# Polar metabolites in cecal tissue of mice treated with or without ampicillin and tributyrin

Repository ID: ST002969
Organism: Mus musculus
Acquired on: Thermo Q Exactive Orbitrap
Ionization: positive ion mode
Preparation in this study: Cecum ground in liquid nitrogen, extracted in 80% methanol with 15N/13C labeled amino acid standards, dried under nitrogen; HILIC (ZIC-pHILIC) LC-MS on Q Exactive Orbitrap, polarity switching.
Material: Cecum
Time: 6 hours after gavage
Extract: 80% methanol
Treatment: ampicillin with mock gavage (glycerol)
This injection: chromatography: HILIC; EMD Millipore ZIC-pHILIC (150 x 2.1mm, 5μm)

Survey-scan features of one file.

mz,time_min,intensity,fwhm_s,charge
127.075,2.67,6.2e4,32,-
132.077,2.67,5.3e4,23,-
269.211,2.67,5.3e4,14,-
237.148,2.67,5.2e4,29,-
85.065,2.67,4.7e4,29,-
257.222,2.67,4.7e4,9,-
286.186,2.67,4.4e4,11,-
762.528,2.68,4.3e5,14,1
717.589,2.68,2.9e5,13,-
662.438,2.68,2.8e5,14,-
654.433,2.68,2.5e5,11,-
598.490,2.68,1.6e5,7,-
114.091,2.70,3.9e5,20,-
209.138,2.70,2.7e5,9,-
202.086,2.70,1.4e5,11,-
89.059,2.70,1.4e5,25,-
194.085,2.70,1.2e5,27,-
149.023,2.70,9.8e4,9,-
253.128,2.70,9.4e4,7,-
189.123,2.70,7.1e4,9,-
243.159,2.70,7.1e4,11,-
382.154,2.70,6.2e4,11,-
64.016,2.70,6.1e4,14,-
112.087,2.70,6.0e4,31,-
160.097,2.70,5.8e4,13,-
309.206,2.70,5.6e4,23,-
234.134,2.70,5.0e4,11,-
166.097,2.70,4.2e4,16,-
622.407,2.71,5.8e5,14,-
636.423,2.71,4.8e5,18,-
785.650,2.71,3.6e5,25,-
742.633,2.71,3.4e5,22,-
652.444,2.71,2.6e5,16,-
605.548,2.71,2.4e5,16,-
862.630,2.71,1.9e5,9,-
276.138,2.73,6.2e5,9,1
290.269,2.73,4.9e5,13,-
186.112,2.73,3.6e5,11,1
253.154,2.73,2.7e5,25,-
74.060,2.73,2.5e5,27,-
270.154,2.73,1.3e5,9,-
212.164,2.73,7.1e4,11,-
185.117,2.73,6.9e4,27,-
150.112,2.73,5.5e4,23,-
188.164,2.73,5.5e4,7,-
482.420,2.74,2.8e5,9,-
690.505,2.74,1.5e5,7,-
185.128,2.76,6.0e5,16,1
199.108,2.76,3.3e5,9,-
313.237,2.76,3.2e5,9,1
143.081,2.76,2.0e5,14,-
72.978,2.76,1.8e5,16,-
258.279,2.76,1.5e5,13,1
167.107,2.76,1.1e5,31,-
372.274,2.76,1.1e5,7,-
125.071,2.76,9.2e4,25,-
286.147,2.76,8.7e4,11,-
163.039,2.76,8.6e4,7,-
101.071,2.76,7.4e4,25,-
175.096,2.76,6.9e4,11,-
83.049,2.76,6.0e4,27,-
134.063,2.76,5.6e4,7,-
189.148,2.76,5.5e4,9,-
142.086,2.76,5.4e4,23,-
313.176,2.76,4.8e4,16,-
243.206,2.76,4.6e4,7,-
594.376,2.77,5.3e5,13,1
466.389,2.77,2.3e5,9,-
604.433,2.77,2.1e5,7,-
623.410,2.77,1.9e5,11,-
538.350,2.77,1.8e5,11,-
588.358,2.77,1.7e5,7,-
462.290,2.77,1.7e5,9,-
483.423,2.77,1.5e5,7,-
196.097,2.79,5.5e5,7,-
132.102,2.79,4.0e5,12,-
300.290,2.79,2.7e5,9,1
337.237,2.79,2.4e5,9,-
382.143,2.79,2.2e5,9,-
246.243,2.79,1.8e5,9,-
139.112,2.79,1.6e5,12,-
144.982,2.79,1.5e5,25,-
264.268,2.79,1.4e5,18,-
225.133,2.79,1.1e5,7,-
189.112,2.79,9.3e4,7,-
311.222,2.79,8.7e4,16,-
117.102,2.79,8.4e4,18,-
210.087,2.79,8.3e4,11,-
304.158,2.79,7.4e4,14,-
598.430,2.80,6.2e5,9,-
478.389,2.80,3.8e5,12,-
464.373,2.80,2.2e5,9,-
580.360,2.80,1.8e5,7,-
230.248,2.82,6.4e5,7,1
173.128,2.82,4.4e5,7,-
414.357,2.82,3.4e5,9,1
296.170,2.82,2.6e5,9,-
238.253,2.82,2.5e5,20,-
122.027,2.82,2.4e5,11,-
266.284,2.82,1.8e5,14,-
279.144,2.82,1.8e5,11,-
174.149,2.82,1.6e5,7,-
204.105,2.82,1.6e5,7,-
240.180,2.82,1.5e5,5,-
262.237,2.82,1.3e5,7,-
217.105,2.82,1.2e5,5,-
374.238,2.82,1.2e5,9,-
165.112,2.82,1.1e5,9,-
418.264,2.82,1.1e5,7,-
258.116,2.82,1.1e5,9,-
272.258,2.82,1.1e5,7,-
138.091,2.82,6.1e4,18,-
226.128,2.82,5.9e4,9,-
722.588,2.83,5.7e5,20,-
440.373,2.83,5.6e5,9,-
592.469,2.83,4.6e5,12,-
472.342,2.83,3.2e5,7,-
422.326,2.85,5.2e5,7,1
177.112,2.85,4.8e5,9,-
386.326,2.85,4.6e5,9,-
72.979,2.85,3.7e5,9,-
107.070,2.85,3.5e5,9,-
394.295,2.85,2.9e5,7,-
412.342,2.85,1.5e5,9,-
85.027,2.85,1.5e5,9,-
331.205,2.85,1.2e5,9,-
371.326,2.85,1.2e5,7,-
282.137,2.85,1.2e5,5,-
85.028,2.85,1.0e5,11,-
163.090,2.85,1.0e5,9,-
275.142,2.85,7.2e4,7,-
293.153,2.85,6.8e4,7,-
58.065,2.85,6.3e4,9,-
155.118,2.85,5.2e4,9,-
720.573,2.86,4.7e5,16,-
572.370,2.86,4.2e5,9,-
470.384,2.86,4.2e5,7,-
555.292,2.86,4.1e5,7,-
464.282,2.86,4.0e5,7,-
536.371,2.86,3.8e5,7,-
515.315,2.86,3.7e5,7,-
492.345,2.86,3.0e5,7,-
694.463,2.86,2.9e5,7,-
506.325,2.86,2.8e5,7,-
576.402,2.86,2.2e5,7,-
647.509,2.86,2.0e5,11,-
236.095,2.88,6.3e5,9,-
350.117,2.88,5.9e5,7,1
368.279,2.88,4.5e5,7,1
288.217,2.88,4.2e5,7,-
226.180,2.88,4.1e5,9,-
314.232,2.88,4.1e5,7,-
416.337,2.88,3.8e5,9,-
330.264,2.88,3.2e5,9,1
316.248,2.88,3.0e5,7,-
299.149,2.88,2.7e5,9,-
326.378,2.88,2.5e5,7,-
343.295,2.88,2.2e5,7,-
247.166,2.88,2.1e5,9,-
199.149,2.88,2.1e5,9,-
218.084,2.88,2.1e5,7,-
258.243,2.88,2.0e5,9,-
414.321,2.88,2.0e5,7,-
388.305,2.88,1.9e5,7,-
314.181,2.88,1.9e5,7,-
302.196,2.88,1.8e5,9,-
174.112,2.88,1.8e5,9,-
235.118,2.88,1.8e5,11,-
384.274,2.88,1.7e5,9,-
386.290,2.88,1.7e5,5,-
360.274,2.88,1.4e5,9,-
240.102,2.88,1.4e5,9,-
342.263,2.88,1.3e5,7,-
198.149,2.88,1.3e5,7,-
358.295,2.88,1.3e5,7,-
252.144,2.88,1.2e5,9,-
392.279,2.88,1.1e5,7,-
216.159,2.88,1.1e5,11,-
227.175,2.88,1.1e5,7,-
362.253,2.88,1.1e5,9,-
126.022,2.88,9.7e4,7,-
266.196,2.88,9.7e4,7,-
358.258,2.88,9.1e4,7,-
309.206,2.88,7.0e4,5,-
358.207,2.88,6.9e4,7,-
218.211,2.88,6.5e4,7,-
160.043,2.88,5.9e4,7,-
402.285,2.88,5.6e4,7,-
133.076,2.88,5.3e4,7,-
81.045,2.88,4.9e4,36,-
346.259,2.88,4.8e4,12,-
339.289,2.88,4.6e4,7,-
245.186,2.88,4.4e4,7,-
462.297,2.88,6.4e5,7,-
583.323,2.88,6.1e5,9,-
550.277,2.88,5.8e5,7,-
753.447,2.88,4.4e5,7,-
441.373,2.88,4.2e5,12,-
538.422,2.88,4.1e5,11,-
579.292,2.88,3.9e5,9,-
603.292,2.88,3.4e5,7,-
599.317,2.88,3.3e5,7,-
573.302,2.88,3.1e5,5,-
581.308,2.88,3.0e5,7,-
599.393,2.88,2.9e5,7,-
452.313,2.88,2.9e5,9,-
621.303,2.88,2.7e5,9,-
594.448,2.88,2.5e5,13,-
610.371,2.88,2.3e5,5,-
202.180,2.91,6.0e5,11,1
192.069,2.91,4.5e5,9,-
124.087,2.91,2.9e5,9,-
208.154,2.91,2.6e5,9,-
360.362,2.91,1.9e5,9,-
206.139,2.91,1.9e5,7,-
423.362,2.91,1.8e5,9,-
332.243,2.91,1.6e5,7,-
285.076,2.91,1.5e5,14,-
274.201,2.91,1.3e5,7,-
222.052,2.91,1.3e5,13,-
368.352,2.91,1.2e5,9,1
230.175,2.91,1.1e5,7,-
366.337,2.91,1.1e5,9,-
353.174,2.91,8.7e4,7,-
168.102,2.91,8.0e4,7,-
196.076,2.91,7.0e4,9,-
352.152,2.91,6.1e4,9,-
286.201,2.91,5.6e4,7,-
213.123,2.91,5.5e4,9,-
183.101,2.91,4.5e4,7,-
186.112,2.91,4.4e4,20,-
797.467,2.91,5.3e5,11,1
574.351,2.91,4.8e5,7,-
572.336,2.91,4.6e5,9,-
814.555,2.91,3.8e5,9,-
628.537,2.91,2.6e5,9,-
767.456,2.91,2.5e5,7,-
839.633,2.91,2.3e5,24,-
624.459,2.91,2.1e5,7,-
332.331,2.94,5.4e5,14,1
125.071,2.94,2.3e5,11,-
241.203,2.94,1.9e5,11,2
172.097,2.94,1.1e5,33,-
397.415,2.94,9.5e4,13,-
228.123,2.94,8.6e4,11,-
342.336,2.94,8.1e4,13,-
150.058,2.94,6.9e4,20,-
318.300,2.94,5.6e4,11,-
346.310,2.94,4.8e4,18,-
594.485,2.94,4.6e5,13,-
603.534,2.94,3.3e5,9,-
830.568,2.94,2.8e5,38,-
741.525,2.94,2.3e5,57,-
762.526,2.94,2.3e5,7,-
840.572,2.94,2.2e5,13,-
597.331,2.94,1.9e5,7,-
161.092,2.97,8.4e4,14,-
304.212,2.97,6.6e4,13,-
690.506,2.97,3.0e5,29,-
729.560,2.97,2.6e5,59,-
778.572,2.97,2.4e5,57,-
794.566,2.97,2.1e5,38,-
777.560,2.97,2.1e5,55,-
774.634,2.97,1.7e5,20,-
815.689,2.97,1.4e5,13,-
562.329,2.97,1.4e5,5,-
791.623,2.97,1.1e5,11,-
170.117,3.00,2.0e5,13,-
101.071,3.00,1.9e5,13,-
188.128,3.00,1.3e5,14,-
204.123,3.00,9.2e4,25,-
170.092,3.00,7.6e4,18,-
198.112,3.00,6.8e4,14,-
119.085,3.00,5.1e4,11,-
278.222,3.00,4.6e4,26,-
702.539,3.00,6.2e5,53,-
700.526,3.00,3.7e5,62,1
780.587,3.00,2.7e5,46,-
730.571,3.00,2.6e5,40,-
754.536,3.00,2.1e5,57,1
637.304,3.00,2.0e5,107,-
804.551,3.00,2.0e5,40,-
815.633,3.00,1.7e5,22,-
714.505,3.00,1.5e5,53,-
840.643,3.00,1.3e5,37,-
809.649,3.00,1.2e5,7,-
692.520,3.00,1.1e5,33,-
831.571,3.00,1.1e5,61,-
778.536,3.00,1.1e5,31,-
714.538,3.00,4.8e4,7,-
190.107,3.03,5.1e5,22,1
86.060,3.03,4.1e5,36,-
59.060,3.03,2.6e5,66,-
150.112,3.03,1.4e5,29,-
284.331,3.03,1.2e5,20,1
128.070,3.03,7.5e4,72,-
158.081,3.03,7.1e4,35,-
143.154,3.03,6.6e4,48,-
129.138,3.03,6.0e4,51,-
348.310,3.03,5.5e4,33,-
154.086,3.03,5.3e4,31,-
120.065,3.03,5.2e4,101,-
101.115,3.03,4.9e4,96,-
115.123,3.03,4.9e4,42,-
433.241,3.03,4.5e4,33,-
394.289,3.03,4.1e4,46,-
771.607,3.03,2.8e5,55,-
833.587,3.03,2.0e5,61,-
716.557,3.03,1.4e5,40,-
771.570,3.03,1.3e5,55,-
797.587,3.03,1.2e5,35,-
691.509,3.03,1.2e5,16,-
479.324,3.03,6.2e4,16,-
625.517,3.03,5.4e4,16,-
246.170,3.06,4.5e5,15,1
194.117,3.06,1.3e5,29,-
95.060,3.06,9.5e4,48,-
714.604,3.06,5.4e5,46,1
686.573,3.06,4.8e5,44,1
764.557,3.06,1.6e5,66,-
805.555,3.06,1.0e5,37,-
816.643,3.06,1.0e5,26,-
715.509,3.06,8.3e4,31,-
822.598,3.06,5.9e4,81,-
828.682,3.06,4.7e4,26,-
102.128,3.09,1.9e5,236,-
767.539,3.10,3.0e5,64,-
774.541,3.10,2.8e5,64,-
743.540,3.10,2.8e5,66,-
713.607,3.10,1.3e5,42,-
664.456,3.10,5.4e4,7,-
741.638,3.10,4.7e4,39,-
304.300,3.12,1.5e5,27,1
105.074,3.12,1.3e5,35,1
139.098,3.12,1.1e5,57,-
89.079,3.12,7.4e4,90,-
723.514,3.13,1.9e5,62,-
449.148,3.13,4.8e4,15,-
466.175,3.13,4.6e4,11,-
106.086,3.15,1.5e5,29,-
126.066,3.15,6.1e4,51,-
100.039,3.15,5.3e4,48,-
797.527,3.16,8.2e4,35,-
772.527,3.16,7.9e4,33,-
870.692,3.16,7.3e4,46,-
746.510,3.16,6.5e4,42,-
610.539,3.16,5.8e4,48,-
662.571,3.16,5.3e4,46,-
696.495,3.16,4.7e4,11,-
88.112,3.18,1.8e5,27,-
102.055,3.18,1.1e5,36,-
157.170,3.18,5.8e4,53,-
376.342,3.18,4.5e4,27,-
114.055,3.18,4.2e4,95,-
742.633,3.19,1.8e5,46,-
685.577,3.19,1.2e5,37,-
720.548,3.19,6.4e4,39,-
845.681,3.19,4.2e4,18,-
338.341,3.21,2.5e5,72,-
84.055,3.21,5.2e4,103,-
102.066,3.21,4.6e4,107,-
798.537,3.22,1.2e5,33,-
716.609,3.22,7.0e4,22,-
738.505,3.25,1.4e5,61,-
824.553,3.25,6.8e4,28,-
688.579,3.25,5.4e4,16,-
680.479,3.25,4.6e4,90,-
679.568,3.25,4.1e4,11,-
799.541,3.28,5.2e4,28,-
796.523,3.31,1.6e5,29,-
674.510,3.31,9.4e4,53,-
866.660,3.31,4.8e4,33,-
72.979,3.33,1.1e5,13,-
799.602,3.34,4.9e4,40,-
860.613,3.37,5.4e4,17,-
698.510,3.37,4.6e4,18,-
822.537,3.40,5.1e4,29,-
61.040,3.43,3.3e5,90,-
663.453,3.43,7.3e4,103,-
88.112,3.46,1.7e5,22,-
714.538,3.46,4.9e4,22,-
651.441,3.49,5.6e4,57,-
147.076,3.52,1.2e5,39,-
102.055,3.52,9.4e4,28,-
258.116,3.52,8.6e4,17,-
339.345,3.52,6.4e4,72,-
100.075,3.55,4.6e5,33,-
246.152,3.55,8.7e4,17,-
351.017,3.61,1.3e5,17,1
72.980,3.61,1.1e5,15,-
132.077,3.61,1.1e5,90,-
62.060,3.61,4.5e4,293,-
276.196,3.64,2.6e5,105,-
228.196,3.86,2.0e5,112,-
207.159,3.86,7.3e4,70,-
285.075,3.89,2.0e5,26,1
613.554,3.89,5.1e4,26,-
453.167,3.89,4.5e4,30,-
214.180,3.95,4.4e4,108,-
611.540,3.95,8.5e4,35,-
